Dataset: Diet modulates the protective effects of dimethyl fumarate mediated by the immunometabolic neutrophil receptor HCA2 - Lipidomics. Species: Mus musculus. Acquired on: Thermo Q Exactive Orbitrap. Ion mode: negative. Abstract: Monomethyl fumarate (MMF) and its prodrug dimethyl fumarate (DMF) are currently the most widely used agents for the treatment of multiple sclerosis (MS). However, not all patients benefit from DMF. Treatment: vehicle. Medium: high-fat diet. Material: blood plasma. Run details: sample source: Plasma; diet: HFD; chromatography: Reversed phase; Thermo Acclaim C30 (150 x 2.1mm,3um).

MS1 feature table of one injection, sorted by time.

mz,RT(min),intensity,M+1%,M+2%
769.503,6.85,3.3e5,49,16
837.490,6.85,5.8e4,-,-
1183.692,6.85,4.6e4,-,-
846.587,6.87,4.1e4,-,-
905.478,6.87,3.6e4,-,-
792.862,6.87,3.6e4,-,-
820.570,6.87,3.4e4,-,-
522.393,6.90,1.1e5,26,-
815.629,6.90,9.3e4,56,-
868.516,6.90,8.5e4,82,-
1458.810,6.90,6.9e4,109,-
847.592,6.90,5.5e4,-,-
732.461,6.90,5.4e4,-,-
1720.919,6.90,5.3e4,-,-
555.442,6.90,4.9e4,-,-
733.551,6.90,4.2e4,-,-
756.519,6.90,4.2e4,-,-
882.959,6.90,4.1e4,-,-
952.515,6.90,3.9e4,-,-
787.522,6.94,6.7e5,-,-
855.509,6.94,4.7e5,50,-
843.519,6.94,3.8e5,54,-
923.497,6.94,3.6e5,48,-
816.540,6.94,3.6e5,45,19
1059.472,6.94,2.6e5,53,-
1127.460,6.94,1.9e5,60,-
604.462,6.94,1.6e5,47,-
1195.445,6.94,1.2e5,-,-
1532.832,6.94,1.1e5,84,32
1263.434,6.94,1.0e5,-,-
818.499,6.94,9.8e4,-,-
884.534,6.94,9.3e4,46,-
763.509,6.94,8.0e4,-,-
981.454,6.94,7.4e4,-,-
1331.421,6.94,6.8e4,-,-
1008.472,6.94,5.8e4,-,-
1070.481,6.94,5.6e4,-,-
1049.442,6.94,5.3e4,-,-
709.504,6.94,3.9e4,-,-
777.493,6.94,3.9e4,-,-
660.460,6.94,3.9e4,-,-
980.497,6.94,3.5e4,-,-
1141.474,6.94,3.4e4,-,-
344.005,6.94,3.2e4,-,-
991.485,6.96,2.8e5,56,-
890.517,6.96,1.8e5,59,-
958.505,6.96,1.1e5,-,-
1094.479,6.96,1.1e5,-,-
1026.493,6.96,1.0e5,-,-
866.518,6.96,9.9e4,-,-
866.555,6.96,9.5e4,-,-
1002.491,6.96,7.1e4,69,-
913.469,6.96,6.0e4,-,-
1209.462,6.96,5.1e4,-,-
899.533,6.96,3.2e4,-,-
1472.828,7.00,6.7e5,78,-
1516.836,7.00,3.1e5,92,42
832.539,7.00,2.3e5,51,-
738.508,7.04,6.4e5,49,-
806.497,7.04,2.8e5,41,-
592.434,7.04,1.5e5,-,-
1371.281,7.07,7.2e5,-,-
966.547,7.07,5.5e5,45,-
1405.274,7.07,5.1e5,-,-
1574.739,7.07,4.6e5,102,43
1034.535,7.07,4.4e5,50,-
1439.267,7.07,4.2e5,-,-
1473.261,7.07,3.6e5,-,-
915.598,7.07,3.5e5,63,-
722.497,7.07,2.8e5,41,-
1052.506,7.07,2.3e5,55,30
1191.770,7.07,2.1e5,86,-
969.610,7.07,2.1e5,-,-
1642.726,7.07,2.1e5,89,-
838.542,7.07,1.9e5,-,-
1452.781,7.07,1.9e5,81,-
1170.510,7.07,1.7e5,-,-
1102.522,7.07,1.6e5,78,-
762.508,7.07,1.5e5,-,-
925.505,7.07,1.3e5,-,-
1238.496,7.07,1.1e5,-,-
1254.765,7.07,1.1e5,-,-
1521.769,7.07,1.0e5,-,-
993.491,7.07,9.6e4,-,-
892.573,7.07,8.5e4,-,-
342.696,7.07,6.7e4,-,-
618.477,7.10,7.9e5,38,-
788.525,7.10,6.0e5,52,13
984.519,7.10,3.1e5,59,-
689.523,7.10,2.9e5,38,-
652.455,7.10,2.8e5,44,-
2071.324,7.10,2.7e5,120,-
1131.751,7.10,2.3e5,-,-
1120.495,7.10,1.7e5,62,-
1412.788,7.10,1.6e5,94,-
505.426,7.10,1.3e5,-,-
531.441,7.10,1.1e5,52,-
662.476,7.10,1.1e5,-,-
378.153,7.10,7.4e4,-,-
459.326,7.10,4.6e4,-,-
916.532,7.15,5.3e5,69,-
819.517,7.15,4.7e5,43,-
1354.784,7.15,4.4e5,67,-
842.554,7.15,2.5e5,51,-
2140.311,7.15,1.8e5,55,-
871.495,7.15,1.4e5,-,-
898.519,7.15,7.4e4,-,-
1017.500,7.19,6.3e5,38,-
1085.486,7.19,4.7e5,37,23
844.513,7.19,3.8e5,52,-
1153.474,7.19,2.7e5,54,-
748.513,7.19,2.6e5,45,-
1650.064,7.19,2.6e5,67,-
579.439,7.19,2.4e5,-,-
1514.088,7.19,2.2e5,97,-
918.544,7.19,2.1e5,-,-
839.533,7.19,2.1e5,83,-
1446.100,7.19,2.0e5,115,72
1221.459,7.19,1.8e5,-,-
1582.076,7.19,1.5e5,132,-
735.521,7.19,1.4e5,44,-
762.539,7.19,1.4e5,-,-
1188.481,7.19,1.3e5,-,-
1289.448,7.19,1.1e5,-,-
1075.457,7.19,1.1e5,-,-
803.508,7.19,1.0e5,-,-
925.551,7.19,1.0e5,-,-
1007.470,7.19,9.5e4,-,-
963.527,7.19,9.1e4,-,-
790.579,7.19,8.9e4,-,-
1167.489,7.19,8.6e4,-,-
1099.502,7.19,8.5e4,-,-
1167.701,7.22,7.4e5,59,28
1474.826,7.22,5.9e5,86,33
794.499,7.22,3.3e5,51,-
1235.687,7.22,1.3e5,83,-
1303.673,7.22,1.3e5,-,-
895.540,7.22,1.0e5,-,-
939.483,7.22,9.0e4,-,-
688.492,7.22,7.2e4,-,-
1061.527,7.22,7.2e4,-,-
647.426,7.22,4.6e4,-,-
715.414,7.22,4.3e4,-,-
1151.705,7.27,4.6e5,61,28
1127.706,7.27,1.4e5,47,-
1219.691,7.27,1.3e5,-,-
934.505,7.30,2.7e5,68,-
1002.493,7.30,2.6e5,-,-
670.527,7.30,2.0e5,-,-
1070.482,7.30,1.5e5,59,-
1138.470,7.30,1.3e5,-,-
1082.702,7.30,8.1e4,-,-
588.897,7.30,6.3e4,-,-
1208.769,7.30,5.8e4,-,-
872.501,7.30,3.9e4,-,-
837.547,7.30,3.2e4,-,-
866.516,7.32,3.6e5,49,-
1396.793,7.32,3.1e5,70,-
716.534,7.32,1.5e5,-,-
812.545,7.32,1.4e5,-,-
1287.743,7.32,1.2e5,70,-
831.502,7.32,9.5e4,-,-
656.885,7.32,4.6e4,-,-
300.005,7.32,3.6e4,-,-
760.491,7.35,4.8e5,48,-
810.507,7.35,2.8e5,51,-
1643.098,7.35,1.3e5,-,-
1024.551,7.35,1.1e5,-,-
832.510,7.35,1.0e5,-,-
1204.468,7.35,8.9e4,-,-
873.670,7.35,8.7e4,-,-
1309.530,7.35,8.0e4,-,-
1418.458,7.35,7.9e4,-,-
1832.053,7.35,6.9e4,-,-
1228.512,7.35,6.1e4,-,-
847.653,7.35,5.4e4,-,-
1146.510,7.39,6.1e5,71,22
818.555,7.39,4.6e5,53,12
1214.498,7.39,4.1e5,58,21
845.534,7.39,2.4e5,48,-
864.533,7.39,2.3e5,-,-
1282.483,7.39,2.3e5,70,23
1068.493,7.39,1.6e5,49,-
1350.470,7.39,1.6e5,49,-
1027.524,7.39,1.4e5,-,-
1136.481,7.39,1.4e5,-,-
1000.508,7.39,1.3e5,97,-
788.430,7.39,1.2e5,-,-
1054.563,7.39,1.1e5,-,-
1095.509,7.39,1.0e5,-,-
1576.113,7.39,9.9e4,-,-
1088.474,7.39,9.9e4,-,-
1696.077,7.39,9.1e4,-,-
1780.064,7.39,8.9e4,-,-
1160.525,7.39,8.8e4,-,-
1646.073,7.39,7.4e4,-,-
1327.508,7.39,6.7e4,-,-
758.534,7.39,6.0e4,-,-
341.999,7.39,4.1e4,-,-
1654.106,7.43,5.5e5,104,-
1028.506,7.43,5.2e5,68,22
1722.094,7.43,4.3e5,89,-
1096.493,7.43,4.2e5,45,-
1604.088,7.43,3.5e5,104,-
1704.122,7.43,3.4e5,140,-
1772.108,7.43,3.3e5,96,64
1858.065,7.43,3.2e5,89,-
888.577,7.43,3.0e5,45,-
1840.094,7.43,3.0e5,121,-
1790.078,7.43,2.9e5,122,-
1164.480,7.43,2.7e5,42,-
1908.081,7.43,2.7e5,96,-
1977.066,7.43,2.2e5,-,-
868.571,7.43,2.0e5,46,-
711.544,7.43,2.0e5,-,-
918.588,7.43,1.8e5,72,-
1926.053,7.43,1.8e5,117,-
2045.057,7.43,1.7e5,-,-
838.557,7.43,1.6e5,78,-
932.518,7.43,1.5e5,75,-
720.444,7.43,1.4e5,-,-
956.565,7.43,1.4e5,-,-
1994.038,7.43,1.4e5,113,-
891.550,7.43,1.3e5,-,-
986.575,7.43,1.2e5,-,-
821.581,7.43,1.2e5,-,-
1711.084,7.43,1.1e5,106,110
1191.534,7.43,1.0e5,-,-
2012.018,7.43,9.7e4,-,-
2063.022,7.43,9.2e4,-,-
1123.548,7.43,7.9e4,-,-
974.535,7.43,7.4e4,-,-
1259.518,7.43,7.3e4,-,-
1849.046,7.43,7.1e4,-,-
294.179,7.43,5.9e4,-,-
1242.545,7.43,5.4e4,-,-
927.535,7.43,4.6e4,-,-
771.566,7.48,6.7e5,50,17
1460.827,7.48,2.7e5,81,41
1672.077,7.48,2.4e5,112,-
1740.064,7.48,2.0e5,110,-
770.499,7.48,1.9e5,-,-
1422.810,7.48,1.8e5,-,-
1232.468,7.48,1.7e5,52,-
1808.050,7.48,1.4e5,137,-
1876.039,7.48,1.2e5,-,-
1092.536,7.48,1.2e5,-,-
1555.079,7.48,1.2e5,-,-
769.503,7.48,1.1e5,-,-
1300.456,7.48,8.1e4,-,-
975.532,7.48,7.9e4,-,-
1173.557,7.48,4.6e4,-,-
842.516,7.53,6.0e5,50,-
1540.812,7.53,5.3e5,87,40
910.504,7.53,3.7e5,48,-
978.491,7.53,3.0e5,-,-
901.543,7.53,2.2e5,57,-
888.500,7.53,1.2e5,-,-
871.590,7.53,1.2e5,-,-
1622.062,7.53,1.1e5,-,-
1114.467,7.53,9.5e4,-,-
906.547,7.53,6.3e4,-,-
951.503,7.53,6.3e4,-,-
916.533,7.58,3.1e5,-,-
696.542,7.58,2.2e5,38,-
1373.798,7.58,1.2e5,-,-
1004.506,7.62,6.8e5,63,21
1072.494,7.62,4.3e5,55,-
632.493,7.62,2.7e5,-,-
1766.077,7.62,1.7e5,66,-
1716.070,7.62,1.7e5,112,-
1140.481,7.62,1.6e5,-,-
1785.061,7.62,1.3e5,-,-
1276.460,7.62,6.4e4,-,-
1271.746,7.66,7.1e5,84,24
765.576,7.66,6.9e5,41,-
1556.088,7.66,4.9e5,128,90
795.518,7.66,4.9e5,-,-
1624.077,7.66,3.8e5,107,91
1489.092,7.66,3.1e5,87,-
1692.065,7.66,3.1e5,113,60
844.570,7.66,2.9e5,49,-
1630.103,7.66,2.8e5,105,-
705.555,7.66,2.8e5,-,-
907.535,7.66,2.5e5,-,-
1760.051,7.66,2.3e5,88,-
800.467,7.66,2.3e5,-,-
1580.090,7.66,2.2e5,122,-
924.575,7.66,2.2e5,-,-
1648.084,7.66,2.1e5,108,-
1698.093,7.66,2.1e5,110,-
2429.617,7.66,1.4e5,-,-
1828.042,7.66,1.3e5,-,-
855.500,7.66,8.8e4,-,-
1045.497,7.66,6.1e4,-,-
850.646,7.71,6.2e5,-,-
1539.109,7.71,5.6e5,95,-
2413.659,7.71,5.5e5,49,-
894.587,7.71,5.4e5,69,20
361.163,7.71,4.4e5,-,-
2479.642,7.71,4.3e5,156,-
1810.066,7.71,4.1e5,116,-
2616.607,7.71,4.1e5,69,36
2549.633,7.71,3.8e5,-,-
865.543,7.71,2.6e5,-,-
2362.636,7.71,2.3e5,95,-
581.454,7.71,2.1e5,-,-
1680.122,7.71,2.1e5,93,-
787.574,7.71,2.1e5,50,-
2498.612,7.71,2.0e5,-,-
1878.049,7.71,1.8e5,138,-
2566.601,7.71,1.7e5,-,-
2734.595,7.71,1.6e5,-,-
1748.105,7.71,1.5e5,-,-
1003.524,7.71,1.1e5,-,-
1217.544,7.71,1.1e5,-,-
1946.035,7.71,1.1e5,143,-
1666.060,7.71,1.1e5,-,-
2634.585,7.71,1.0e5,-,-
1803.045,7.71,1.0e5,-,-
840.531,7.77,5.9e5,-,-
1860.082,7.77,4.9e5,110,92
1122.510,7.77,4.8e5,62,23
867.549,7.77,3.7e5,-,-
2598.634,7.77,3.6e5,-,-
1928.063,7.77,3.2e5,-,-
932.563,7.77,2.9e5,55,-
814.560,7.77,2.8e5,-,-
908.517,7.77,2.7e5,-,-
745.502,7.77,2.3e5,-,-
1190.497,7.77,1.8e5,87,-
976.507,7.77,1.8e5,56,-
1000.550,7.77,1.6e5,-,-
2683.593,7.77,1.4e5,134,-
1850.053,7.77,1.2e5,-,-
2014.038,7.77,1.0e5,-,-
1598.074,7.77,8.5e4,-,-
2695.572,7.77,8.2e4,-,-
862.561,7.83,3.1e5,58,-
1448.826,7.83,2.9e5,-,-
1613.060,7.88,7.1e5,89,-
1718.052,7.88,6.0e5,43,-
703.540,7.88,5.7e5,-,-
1800.055,7.88,4.8e5,-,-
1740.027,7.88,4.5e5,-,-
1868.043,7.88,3.3e5,-,-
2545.583,7.88,2.4e5,102,82
2522.596,7.88,1.8e5,93,90
2470.633,7.88,1.4e5,-,-
2538.614,7.88,1.4e5,-,-
2656.562,7.88,1.3e5,-,-
771.519,7.93,7.7e5,48,-
1775.049,7.93,5.8e5,120,70
1582.102,7.93,5.0e5,110,65
1843.038,7.93,3.6e5,84,68
1650.093,7.93,2.9e5,123,73
2488.613,7.93,2.6e5,159,-
1836.079,7.93,2.3e5,92,-
2625.580,7.93,1.9e5,-,-
1911.029,7.93,1.9e5,-,-
2692.574,7.93,1.8e5,-,-
2519.580,7.93,1.7e5,-,-
2649.584,7.93,1.6e5,-,-
942.497,7.93,1.5e5,-,-
2499.608,7.93,1.5e5,104,-
2590.575,7.93,1.2e5,77,-
2681.553,7.93,1.1e5,-,-
1700.110,7.97,6.2e5,101,52
870.586,7.97,5.9e5,48,-
816.531,7.97,5.7e5,44,30
712.493,7.97,5.6e5,40,-
1812.082,7.97,4.5e5,96,43
2514.626,7.97,3.2e5,106,-
843.550,7.97,3.0e5,-,-
2420.628,7.97,2.7e5,145,-
782.534,7.97,2.6e5,-,-
2527.639,7.97,2.6e5,-,-
1881.074,7.97,2.5e5,60,-
2593.621,7.97,2.0e5,99,-
2556.598,7.97,1.8e5,134,-
2614.571,7.97,1.8e5,-,-
2627.586,7.97,1.5e5,-,-
2415.662,7.97,1.5e5,-,-
1766.046,7.97,1.4e5,-,-
2675.590,7.97,1.2e5,-,-
1913.033,7.97,1.1e5,-,-
2709.583,7.97,1.1e5,94,-
790.507,7.97,1.0e5,-,-
1801.064,8.02,6.5e5,96,74
1768.087,8.02,5.7e5,109,71
1689.097,8.02,4.1e5,100,78
2446.640,8.02,4.1e5,108,-
1869.052,8.02,3.4e5,107,48
1790.056,8.02,3.3e5,-,-
2573.606,8.02,3.2e5,54,-
2550.629,8.02,3.0e5,75,-
2582.607,8.02,2.7e5,124,-
2651.598,8.02,2.6e5,-,-
908.564,8.02,2.5e5,-,-
717.520,8.02,2.3e5,-,-
